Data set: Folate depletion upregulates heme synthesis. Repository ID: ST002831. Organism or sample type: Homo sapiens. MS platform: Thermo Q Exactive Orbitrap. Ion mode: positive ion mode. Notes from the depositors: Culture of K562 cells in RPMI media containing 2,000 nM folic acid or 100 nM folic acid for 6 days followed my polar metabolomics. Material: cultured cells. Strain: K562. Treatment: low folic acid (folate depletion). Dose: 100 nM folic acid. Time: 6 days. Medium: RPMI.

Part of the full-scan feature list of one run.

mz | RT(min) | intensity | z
785.589 | 3.98 | 1.2e5 | -
282.059 | 3.98 | 1.2e5 | -
213.087 | 4.02 | 1.1e6 | -
162.040 | 4.02 | 8.2e5 | -
124.040 | 4.02 | 6.1e5 | -
143.062 | 4.02 | 5.4e5 | -
233.113 | 4.02 | 4.5e5 | -
422.093 | 4.02 | 3.9e5 | -
266.077 | 4.02 | 1.8e5 | -
277.103 | 4.02 | 1.6e5 | -
285.108 | 4.02 | 1.5e5 | -
763.595 | 4.02 | 1.3e5 | -
143.045 | 4.02 | 1.2e5 | -
146.981 | 4.02 | 1.2e5 | -
271.056 | 4.02 | 1.1e5 | -
215.092 | 4.02 | 1.1e5 | -
284.060 | 4.02 | 1.1e5 | -
287.124 | 4.02 | 1.0e5 | -
141.066 | 4.05 | 1.3e6 | -
184.024 | 4.05 | 8.7e5 | -
233.066 | 4.05 | 3.8e5 | -
212.103 | 4.05 | 3.7e5 | -
294.072 | 4.05 | 3.3e5 | -
195.077 | 4.05 | 2.9e5 | -
304.103 | 4.05 | 2.8e5 | -
280.114 | 4.05 | 2.0e5 | -
182.092 | 4.05 | 1.8e5 | -
687.216 | 4.05 | 1.6e5 | -
161.096 | 4.05 | 1.5e5 | -
156.077 | 4.05 | 1.5e5 | -
360.093 | 4.05 | 1.5e5 | -
420.332 | 4.05 | 1.4e5 | -
812.615 | 4.05 | 1.4e5 | -
315.082 | 4.05 | 1.3e5 | -
424.110 | 4.05 | 1.2e5 | -
240.098 | 4.05 | 1.1e5 | -
88.076 | 4.05 | 1.1e5 | -
356.119 | 4.05 | 1.0e5 | -
286.103 | 4.05 | 9.6e4 | -
295.140 | 4.09 | 6.9e5 | -
180.066 | 4.09 | 5.1e5 | -
298.150 | 4.09 | 2.4e5 | -
115.050 | 4.09 | 2.2e5 | -
370.125 | 4.09 | 2.0e5 | -
235.081 | 4.09 | 1.6e5 | -
347.109 | 4.09 | 1.3e5 | -
115.123 | 4.09 | 1.0e5 | -
815.636 | 4.09 | 9.7e4 | -
87.052 | 4.12 | 1.1e6 | -
112.051 | 4.12 | 1.0e6 | -
206.103 | 4.12 | 5.2e5 | -
139.050 | 4.12 | 4.3e5 | -
95.024 | 4.12 | 4.1e5 | -
139.087 | 4.12 | 4.1e5 | -
234.061 | 4.12 | 3.0e5 | -
200.103 | 4.12 | 2.5e5 | -
119.086 | 4.12 | 2.2e5 | -
189.059 | 4.12 | 1.8e5 | -
121.076 | 4.12 | 1.7e5 | -
158.095 | 4.12 | 1.5e5 | -
259.056 | 4.12 | 1.3e5 | -
344.098 | 4.12 | 1.2e5 | -
384.167 | 4.12 | 1.1e5 | -
328.066 | 4.12 | 1.1e5 | -
182.045 | 4.16 | 1.5e6 | -
81.045 | 4.16 | 1.5e6 | -
105.063 | 4.16 | 1.4e6 | -
330.102 | 4.16 | 6.5e5 | -
178.071 | 4.16 | 6.1e5 | -
138.055 | 4.16 | 4.1e5 | -
214.035 | 4.16 | 4.0e5 | -
307.026 | 4.16 | 3.9e5 | -
321.129 | 4.16 | 3.3e5 | -
275.074 | 4.16 | 3.2e5 | -
480.136 | 4.16 | 2.8e5 | -
260.124 | 4.16 | 1.9e5 | -
314.093 | 4.16 | 1.7e5 | -
150.055 | 4.16 | 1.6e5 | -
329.107 | 4.16 | 1.6e5 | -
157.091 | 4.16 | 1.4e5 | -
180.079 | 4.16 | 1.3e5 | -
117.066 | 4.16 | 1.2e5 | -
296.144 | 4.16 | 1.1e5 | -
414.178 | 4.20 | 9.3e5 | -
181.071 | 4.20 | 8.1e5 | -
302.071 | 4.20 | 6.7e5 | -
149.045 | 4.20 | 6.0e5 | -
386.146 | 4.20 | 3.2e5 | -
413.182 | 4.20 | 2.8e5 | -
251.088 | 4.20 | 2.6e5 | -
391.102 | 4.20 | 2.3e5 | -
259.045 | 4.20 | 1.9e5 | -
113.023 | 4.20 | 1.5e5 | -
103.039 | 4.20 | 1.4e5 | -
348.129 | 4.20 | 1.3e5 | -
134.118 | 4.23 | 1.9e5 | -
198.097 | 4.23 | 1.8e5 | -
251.066 | 4.23 | 1.4e5 | -
196.109 | 4.23 | 9.8e4 | -
162.076 | 4.27 | 1.1e6 | -
242.066 | 4.27 | 1.0e6 | 1
300.069 | 4.27 | 9.0e5 | 1
164.034 | 4.27 | 5.8e5 | -
139.050 | 4.27 | 5.7e5 | -
329.051 | 4.27 | 5.5e5 | -
374.108 | 4.27 | 3.5e5 | -
209.056 | 4.27 | 3.1e5 | -
229.035 | 4.27 | 3.0e5 | -
247.045 | 4.27 | 2.8e5 | -
452.104 | 4.27 | 2.8e5 | -
323.145 | 4.27 | 2.5e5 | -
114.055 | 4.27 | 2.4e5 | -
346.077 | 4.27 | 2.3e5 | -
261.080 | 4.27 | 2.2e5 | -
368.136 | 4.27 | 1.7e5 | -
303.071 | 4.27 | 1.4e5 | -
183.048 | 4.27 | 1.4e5 | -
250.051 | 4.27 | 1.3e5 | -
263.124 | 4.27 | 1.3e5 | -
390.104 | 4.27 | 1.3e5 | -
324.119 | 4.27 | 1.3e5 | -
359.038 | 4.27 | 1.1e5 | -
119.090 | 4.27 | 1.1e5 | -
172.116 | 4.27 | 1.1e5 | -
212.067 | 4.27 | 1.0e5 | -
140.046 | 4.30 | 1.3e6 | -
197.092 | 4.30 | 1.0e6 | -
214.119 | 4.30 | 4.4e5 | -
375.090 | 4.30 | 3.3e5 | -
370.135 | 4.30 | 3.2e5 | -
398.166 | 4.30 | 3.0e5 | -
144.079 | 4.30 | 2.5e5 | -
228.098 | 4.30 | 2.0e5 | -
258.097 | 4.30 | 1.6e5 | -
296.035 | 4.30 | 1.4e5 | -
316.043 | 4.30 | 1.4e5 | -
172.108 | 4.30 | 1.4e5 | -
278.025 | 4.30 | 1.4e5 | -
350.108 | 4.30 | 1.4e5 | -
107.061 | 4.34 | 5.1e5 | -
143.087 | 4.34 | 2.7e5 | -
129.139 | 4.34 | 1.6e5 | -
263.088 | 4.34 | 1.5e5 | -
161.096 | 4.34 | 1.4e5 | -
255.038 | 4.38 | 2.1e5 | -
141.114 | 4.41 | 1.5e6 | -
190.071 | 4.41 | 6.7e5 | -
191.049 | 4.41 | 5.0e5 | -
255.050 | 4.41 | 3.8e5 | -
217.071 | 4.41 | 3.5e5 | -
222.061 | 4.41 | 3.5e5 | -
184.108 | 4.41 | 2.8e5 | -
149.035 | 4.41 | 2.2e5 | -
199.061 | 4.41 | 1.7e5 | -
319.114 | 4.41 | 1.3e5 | -
361.075 | 4.41 | 1.2e5 | -
194.118 | 4.41 | 1.1e5 | -
275.038 | 4.41 | 1.1e5 | -
253.082 | 4.45 | 1.5e6 | 1
273.072 | 4.45 | 9.0e5 | -
226.032 | 4.45 | 8.2e5 | -
123.056 | 4.45 | 6.1e5 | -
88.022 | 4.45 | 5.9e5 | -
121.040 | 4.45 | 5.8e5 | -
220.107 | 4.45 | 5.4e5 | -
201.040 | 4.45 | 5.4e5 | -
258.074 | 4.45 | 4.9e5 | -
275.124 | 4.45 | 4.7e5 | -
90.055 | 4.45 | 3.1e5 | -
221.116 | 4.45 | 3.1e5 | -
218.080 | 4.45 | 2.9e5 | -
213.051 | 4.45 | 2.6e5 | -
249.108 | 4.45 | 2.4e5 | -
446.091 | 4.45 | 2.3e5 | -
424.109 | 4.45 | 2.1e5 | -
173.056 | 4.45 | 2.1e5 | -
278.124 | 4.45 | 2.1e5 | -
206.049 | 4.45 | 1.8e5 | -
331.077 | 4.45 | 1.7e5 | -
313.067 | 4.45 | 1.7e5 | -
299.124 | 4.45 | 1.7e5 | -
295.055 | 4.45 | 1.5e5 | -
390.103 | 4.45 | 1.4e5 | -
314.087 | 4.45 | 1.0e5 | -
184.097 | 4.48 | 8.8e5 | -
181.061 | 4.48 | 6.5e5 | -
172.024 | 4.48 | 5.7e5 | -
221.077 | 4.48 | 5.2e5 | -
290.153 | 4.48 | 4.9e5 | -
218.139 | 4.48 | 4.5e5 | -
336.110 | 4.48 | 3.6e5 | -
273.108 | 4.48 | 3.1e5 | -
109.040 | 4.48 | 2.4e5 | -
511.166 | 4.48 | 2.0e5 | -
205.035 | 4.48 | 1.4e5 | -
416.082 | 4.48 | 1.3e5 | -
98.024 | 4.48 | 1.3e5 | -
347.109 | 4.48 | 1.1e5 | -
354.103 | 4.52 | 1.5e6 | -
296.088 | 4.52 | 1.4e6 | 1
